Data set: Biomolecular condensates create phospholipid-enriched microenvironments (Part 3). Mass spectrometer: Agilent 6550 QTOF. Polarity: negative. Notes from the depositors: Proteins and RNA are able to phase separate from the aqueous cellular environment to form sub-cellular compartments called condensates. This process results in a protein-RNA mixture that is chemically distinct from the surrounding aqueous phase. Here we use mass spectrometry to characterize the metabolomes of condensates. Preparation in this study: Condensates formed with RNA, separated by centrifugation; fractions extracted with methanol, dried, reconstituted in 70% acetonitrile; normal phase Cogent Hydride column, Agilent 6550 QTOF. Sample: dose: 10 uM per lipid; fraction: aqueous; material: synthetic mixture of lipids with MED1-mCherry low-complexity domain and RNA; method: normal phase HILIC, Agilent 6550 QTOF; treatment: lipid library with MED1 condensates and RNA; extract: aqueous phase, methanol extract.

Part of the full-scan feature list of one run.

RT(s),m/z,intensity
79,956.117,5.8e4
79,942.102,5.6e4
79,653.236,4.8e4
79,724.974,4.6e4
79,1181.512,4.6e4
79,928.086,4.4e4
79,612.069,4.3e4
79,614.067,4.0e4
80,946.350,1.8e6
80,801.984,6.4e5
80,349.096,1.1e5
80,522.321,9.2e4
80,858.010,7.2e4
80,872.026,5.0e4
81,161.914,4.6e5
81,474.305,1.4e5
81,162.914,5.5e4
81,417.241,4.8e4
82,248.974,1.4e6
82,995.335,4.8e4
83,162.983,6.8e4
83,640.478,6.1e4
84,133.992,2.6e6
84,112.986,1.1e6
84,473.291,2.4e5
84,268.991,2.1e5
84,68.995,1.8e5
84,490.984,8.1e4
84,427.988,5.4e4
84,144.992,4.9e4
85,485.283,4.8e6
85,171.012,4.1e5
85,110.976,3.0e5
85,699.955,1.7e5
85,80.965,1.6e5
85,453.235,1.6e5
85,488.237,8.7e4
85,218.986,8.5e4
85,697.959,8.4e4
85,200.003,7.3e4
